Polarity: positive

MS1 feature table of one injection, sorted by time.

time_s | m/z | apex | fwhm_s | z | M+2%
450 | 126.958 | 8.1e0 | 8 | - | -
450 | 112.522 | 6.1e0 | 3 | - | -
451 | 111.988 | 2.3e1 | 5 | - | -
451 | 147.121 | 1.8e1 | 5 | - | -
451 | 599.181 | 3.0e0 | 3 | - | -
452 | 100.014 | 5.1e0 | 6 | - | -
452 | 123.114 | 3.0e0 | 3 | - | -
452 | 112.017 | 3.4e1 | 5 | - | -
452 | 131.967 | 6.1e0 | 3 | - | -
453 | 159.121 | 2.4e1 | 4 | - | -
453 | 717.416 | 2.4e1 | 4 | - | -
453 | 386.178 | 1.0e1 | 10 | - | -
453 | 251.083 | 8.1e0 | 4 | - | -
453 | 140.992 | 7.1e0 | 5 | - | -
453 | 130.012 | 6.1e0 | 4 | - | -
454 | 147.119 | 1.7e1 | 5 | - | -
454 | 326.102 | 5.1e0 | 4 | - | -
454 | 149.134 | 3.6e1 | 7 | - | -
454 | 165.132 | 3.5e1 | 5 | - | -
454 | 362.296 | 2.1e1 | 4 | - | -
454 | 389.167 | 1.6e1 | 3 | - | -
454 | 114.972 | 7.1e0 | 8 | - | -
454 | 121.101 | 5.1e0 | 3 | - | -
454 | 150.132 | 4.7e0 | 4 | - | -
455 | 385.177 | 3.3e1 | 8 | - | -
455 | 301.266 | 1.4e1 | 3 | - | -
455 | 111.521 | 7.9e0 | 4 | - | -
456 | 158.003 | 1.5e1 | 11 | - | -
456 | 184.984 | 1.4e1 | 4 | - | -
457 | 186.966 | 3.6e1 | 4 | - | -
457 | 137.987 | 6.1e0 | 4 | - | -
457 | 388.172 | 5.1e0 | 5 | - | -
458 | 182.991 | 8.5e0 | 5 | - | -
458 | 139.993 | 1.4e1 | 5 | - | -
458 | 253.075 | 3.9e0 | 4 | - | -
459 | 121.103 | 1.2e1 | 4 | - | -
459 | 133.102 | 2.0e1 | 3 | - | -
459 | 310.097 | 1.7e1 | 3 | - | -
459 | 105.075 | 1.4e1 | 3 | - | -
459 | 452.226 | 7.1e0 | 3 | - | -
459 | 348.275 | 5.1e0 | 5 | - | -
460 | 119.089 | 2.5e1 | 5 | - | -
460 | 485.247 | 2.1e1 | 5 | - | -
460 | 600.314 | 1.8e1 | 4 | - | -
460 | 137.130 | 1.6e1 | 5 | - | -
460 | 601.340 | 1.2e1 | 6 | - | -
460 | 123.082 | 1.0e1 | 7 | - | -
460 | 109.097 | 5.1e0 | 5 | - | -
460 | 135.123 | 2.3e1 | 4 | - | -
461 | 354.259 | 1.0e1 | 3 | - | -
461 | 182.961 | 5.1e0 | 3 | - | -
461 | 176.978 | 3.0e0 | 4 | - | -
461 | 309.105 | 1.6e1 | 5 | - | -
461 | 100.010 | 5.1e0 | 3 | - | -
462 | 171.992 | 1.1e1 | 6 | - | -
463 | 139.994 | 1.7e1 | 4 | - | -
464 | 111.521 | 1.2e1 | 9 | - | -
464 | 162.148 | 9.1e0 | 5 | - | -
464 | 102.035 | 3.0e0 | 4 | - | -
464 | 139.109 | 3.0e0 | 3 | - | -
465 | 155.001 | 1.2e1 | 3 | - | -
466 | 650.282 | 3.3e0 | 5 | - | -
466 | 536.177 | 5.5e0 | 4 | - | -
467 | 112.963 | 1.2e1 | 11 | - | -
467 | 105.068 | 5.4e0 | 3 | - | -
467 | 124.953 | 5.1e0 | 8 | - | -
467 | 125.978 | 3.0e0 | 4 | - | -
467 | 493.130 | 2.0e0 | 4 | - | -
468 | 182.972 | 9.1e0 | 5 | - | -
468 | 102.515 | 2.0e0 | 6 | - | -
468 | 154.994 | 2.2e1 | 6 | - | -
468 | 110.018 | 2.1e1 | 7 | - | -
468 | 114.973 | 9.1e0 | 6 | - | -
468 | 100.011 | 5.9e0 | 3 | - | -
469 | 100.511 | 1.7e1 | 18 | - | -
470 | 158.010 | 1.9e1 | 5 | - | -
470 | 156.972 | 1.4e1 | 6 | - | -
470 | 110.021 | 2.6e1 | 14 | - | -
470 | 139.994 | 1.3e1 | 8 | - | -
470 | 182.959 | 5.1e0 | 5 | - | -
470 | 110.528 | 4.1e0 | 3 | - | -
471 | 115.967 | 1.8e1 | 13 | - | -
471 | 139.015 | 6.1e0 | 5 | - | -
471 | 145.928 | 6.1e0 | 5 | - | -
471 | 199.208 | 2.0e0 | 6 | - | -
472 | 505.285 | 1.8e1 | 3 | - | -
472 | 524.250 | 4.1e0 | 4 | - | -
473 | 125.971 | 5.1e0 | 4 | - | -
473 | 101.510 | 4.1e0 | 5 | - | -
473 | 164.001 | 2.0e0 | 6 | - | -
473 | 283.252 | 1.8e1 | 3 | - | -
473 | 532.308 | 1.3e1 | 7 | - | -
473 | 102.023 | 8.7e0 | 5 | - | -
473 | 149.950 | 8.1e0 | 5 | - | -
473 | 102.095 | 6.1e0 | 5 | - | -
474 | 639.254 | 3.7e1 | 3 | - | -
474 | 607.310 | 2.0e1 | 5 | - | -
474 | 169.981 | 1.6e1 | 8 | - | -
474 | 171.156 | 3.0e0 | 9 | - | -
474 | 254.913 | 3.0e0 | 3 | - | -
474 | 568.342 | 2.4e1 | 4 | - | -
474 | 143.961 | 1.5e1 | 8 | - | -
474 | 511.272 | 1.0e1 | 4 | - | -
474 | 161.144 | 4.1e0 | 4 | - | -
475 | 257.231 | 1.8e1 | 8 | - | -
475 | 126.960 | 1.1e1 | 2 | - | -
475 | 113.021 | 5.1e0 | 3 | - | -
475 | 686.290 | 3.0e0 | 4 | - | -
475 | 698.269 | 2.0e0 | 4 | - | -
476 | 682.291 | 7.1e0 | 5 | 1 | -
476 | 608.311 | 5.1e0 | 4 | - | -
476 | 102.038 | 3.0e0 | 4 | - | -
477 | 154.993 | 2.2e1 | 4 | - | -
477 | 129.953 | 4.1e0 | 4 | - | -
477 | 112.956 | 1.6e1 | 7 | - | -
477 | 139.986 | 1.5e1 | 6 | - | -
478 | 185.994 | 3.0e0 | 3 | - | -
478 | 145.937 | 1.6e1 | 6 | - | -
479 | 117.956 | 8.8e0 | 4 | - | -
479 | 241.891 | 1.5e1 | 4 | - | -
479 | 114.974 | 9.1e0 | 4 | - | -
479 | 125.988 | 3.2e0 | 3 | - | -
480 | 158.009 | 1.9e1 | 3 | - | -
480 | 154.996 | 1.6e1 | 4 | - | -
480 | 141.001 | 9.1e0 | 4 | - | -
481 | 101.512 | 5.1e0 | 2 | - | -
481 | 506.295 | 4.1e0 | 5 | - | -
482 | 551.322 | 4.1e0 | 4 | - | -
482 | 127.037 | 3.0e0 | 2 | - | -
482 | 139.022 | 5.1e0 | 6 | - | -
483 | 130.005 | 9.5e0 | 4 | - | -
483 | 129.970 | 4.1e0 | 4 | - | -
484 | 100.012 | 5.1e0 | 4 | - | -
484 | 111.521 | 1.1e1 | 16 | - | -
485 | 112.517 | 6.1e0 | 5 | - | -
485 | 102.037 | 4.1e0 | 3 | - | -
485 | 112.018 | 3.9e1 | 45 | - | -
486 | 113.020 | 8.1e0 | 7 | - | -
486 | 557.173 | 3.0e0 | 4 | - | -
487 | 156.987 | 1.2e1 | 5 | - | -
487 | 187.970 | 6.1e0 | 4 | - | -
487 | 115.967 | 2.3e1 | 16 | - | -
487 | 114.975 | 9.1e0 | 7 | - | -
487 | 677.261 | 3.0e0 | 5 | - | -
488 | 145.929 | 1.2e1 | 5 | - | -
488 | 111.523 | 9.1e0 | 4 | - | -
488 | 100.512 | 1.4e1 | 3 | - | -
488 | 101.007 | 4.1e0 | 4 | - | -
489 | 158.006 | 1.5e1 | 11 | - | -
490 | 182.984 | 1.6e1 | 5 | - | -
490 | 112.957 | 1.1e1 | 5 | - | -
490 | 101.072 | 3.0e0 | 5 | - | -
490 | 112.964 | 1.4e1 | 5 | - | -
491 | 102.129 | 3.5e0 | 4 | - | -
491 | 149.021 | 7.3e0 | 4 | - | -
492 | 241.891 | 1.7e1 | 2 | - | -
492 | 156.975 | 1.4e1 | 4 | - | -
492 | 111.520 | 1.2e1 | 5 | - | -
492 | 137.993 | 3.0e0 | 4 | - | -
493 | 114.970 | 1.4e1 | 3 | - | -
493 | 145.925 | 1.2e1 | 3 | - | -
493 | 497.297 | 2.0e0 | 5 | - | -
493 | 144.990 | 5.6e0 | 4 | - | -
494 | 117.934 | 5.4e0 | 7 | - | -
494 | 110.518 | 3.1e0 | 5 | - | -
495 | 154.994 | 1.6e1 | 5 | - | -
496 | 228.198 | 3.1e1 | 8 | - | -
496 | 112.961 | 1.7e1 | 4 | - | -
496 | 100.508 | 1.7e1 | 4 | - | -
497 | 153.999 | 6.1e0 | 3 | - | -
497 | 102.011 | 8.1e0 | 3 | - | -
498 | 140.994 | 7.9e0 | 5 | - | -
499 | 142.961 | 5.1e0 | 5 | - | -
500 | 169.982 | 2.3e1 | 5 | - | -
500 | 172.002 | 1.3e1 | 4 | - | -
500 | 130.007 | 8.1e0 | 4 | - | -
500 | 158.157 | 6.1e0 | 8 | - | -
501 | 111.980 | 2.0e1 | 4 | - | -
501 | 100.014 | 8.1e0 | 3 | - | -
501 | 201.003 | 5.1e0 | 5 | - | -
501 | 111.523 | 1.5e1 | 9 | - | -
501 | 102.020 | 1.4e1 | 3 | - | -
501 | 143.967 | 1.2e1 | 4 | - | -
501 | 156.991 | 1.0e1 | 3 | - | -
502 | 100.510 | 2.5e1 | 13 | - | -
502 | 126.963 | 6.4e0 | 4 | - | -
502 | 229.195 | 5.1e0 | 4 | - | -
503 | 114.973 | 9.1e0 | 9 | - | -
503 | 159.967 | 1.5e1 | 6 | - | -
503 | 113.020 | 9.1e0 | 3 | - | -
503 | 127.974 | 4.1e0 | 3 | - | -
504 | 115.969 | 1.5e1 | 5 | - | -
504 | 102.131 | 3.0e0 | 4 | - | -
505 | 176.974 | 7.1e0 | 4 | - | -
505 | 497.329 | 5.1e0 | 3 | - | -
505 | 145.930 | 1.2e1 | 5 | - | -
506 | 171.993 | 1.2e1 | 3 | - | -
507 | 111.989 | 2.0e1 | 5 | - | -
507 | 112.517 | 8.0e0 | 3 | - | -
507 | 101.507 | 4.1e0 | 5 | - | -
